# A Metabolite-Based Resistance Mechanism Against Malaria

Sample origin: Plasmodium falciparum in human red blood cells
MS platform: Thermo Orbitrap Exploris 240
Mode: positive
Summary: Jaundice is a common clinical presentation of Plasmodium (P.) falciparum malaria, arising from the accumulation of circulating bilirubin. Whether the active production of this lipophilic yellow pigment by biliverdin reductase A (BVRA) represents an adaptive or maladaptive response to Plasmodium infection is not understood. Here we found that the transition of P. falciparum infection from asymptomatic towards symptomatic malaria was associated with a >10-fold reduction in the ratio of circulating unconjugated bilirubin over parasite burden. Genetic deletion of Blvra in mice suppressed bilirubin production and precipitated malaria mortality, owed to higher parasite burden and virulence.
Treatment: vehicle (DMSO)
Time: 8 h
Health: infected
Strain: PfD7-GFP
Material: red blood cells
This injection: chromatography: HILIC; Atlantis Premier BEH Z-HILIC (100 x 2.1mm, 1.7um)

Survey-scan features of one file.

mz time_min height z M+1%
365.127 4.57 7.8e4 - -
456.245 4.60 6.9e4 - -
260.124 4.60 5.9e4 - -
684.163 4.60 5.9e4 1 47
171.028 4.62 1.5e5 - -
155.054 4.63 2.4e5 - -
660.213 4.63 6.9e4 - -
111.055 4.63 6.2e4 - -
139.119 4.65 2.3e5 - -
133.072 4.65 1.3e5 - -
173.109 4.65 1.2e5 - -
706.218 4.65 9.7e4 1 49
317.207 4.67 1.1e5 1 16
68.464 4.68 1.4e5 - -
382.179 4.68 6.5e4 - -
246.090 4.71 2.7e5 1 13
166.081 4.71 1.1e5 - -
61.040 4.73 1.5e5 - -
171.103 4.74 2.4e5 - -
192.123 4.76 2.6e5 - -
195.122 4.79 3.1e5 - -
171.149 4.79 2.7e5 - -
166.082 4.80 2.4e5 - -
167.083 4.80 1.5e5 - -
387.084 4.80 1.4e5 - -
167.092 4.80 8.2e4 - -
166.078 4.80 7.6e4 - -
409.066 4.82 8.2e4 - -
803.236 4.82 6.4e4 1 50
166.081 4.84 2.1e5 - -
155.080 4.84 6.7e4 - -
787.274 4.85 2.2e5 1 49
196.094 4.85 1.9e5 - -
133.099 4.85 8.7e4 - -
210.050 4.85 8.6e4 - -
139.122 4.85 6.5e4 - -
132.098 4.87 1.8e5 - -
619.163 4.87 1.1e5 - -
268.011 4.87 9.2e4 - -
149.059 4.88 2.7e5 1 13
92.110 4.88 2.2e5 - -
131.049 4.88 1.5e5 - -
302.116 4.88 1.2e5 - -
212.106 4.88 9.3e4 - -
171.103 4.90 3.8e5 - -
190.086 4.90 1.2e5 - -
336.169 4.90 6.6e4 - -
204.128 4.91 2.4e5 - -
204.116 4.91 2.0e5 - -
204.131 4.91 1.1e5 - -
495.342 4.91 1.0e5 - -
137.071 4.91 9.8e4 - -
172.111 4.91 8.2e4 - -
779.259 4.91 7.8e4 - -
172.101 4.91 7.0e4 - -
173.103 4.91 6.1e4 - -
166.091 4.93 3.1e5 1 9
204.129 4.93 2.7e5 - -
282.181 4.93 7.3e4 - -
172.110 4.93 7.0e4 - -
184.985 4.94 3.4e5 - -
167.083 4.94 1.6e5 - -
353.100 4.94 1.1e5 - -
106.086 4.94 9.9e4 - -
139.122 4.94 7.6e4 - -
85.028 4.94 7.1e4 - -
205.120 4.96 1.5e5 - -
103.054 4.96 1.0e5 - -
60.044 4.97 5.3e5 - -
140.961 4.97 6.3e4 - -
315.075 4.99 9.3e4 - -
106.086 4.99 8.0e4 - -
243.170 4.99 7.1e4 - -
133.100 5.00 1.6e5 - -
204.133 5.00 6.3e4 - -
240.123 5.02 3.3e5 - -
184.985 5.02 3.3e5 - -
745.275 5.02 8.6e4 - -
182.985 5.03 8.2e4 - -
173.110 5.05 1.2e5 - -
204.118 5.07 2.4e5 - -
319.222 5.07 6.6e4 - -
200.128 5.08 4.4e5 - -
173.128 5.08 9.5e4 - -
132.081 5.08 8.2e4 - -
60.044 5.10 4.6e5 - -
158.117 5.10 2.3e5 1 11
769.251 5.11 7.6e4 - -
269.088 5.11 7.0e4 - -
138.115 5.13 2.4e5 - -
275.053 5.13 1.9e5 - -
461.358 5.13 1.9e5 - -
754.287 5.13 1.2e5 1 43
74.096 5.14 5.0e5 - -
133.099 5.14 2.7e5 1 7
319.116 5.14 1.6e5 - -
145.133 5.14 9.8e4 - -
447.255 5.14 8.3e4 - -
321.111 5.14 7.6e4 - -
201.131 5.14 6.7e4 - -
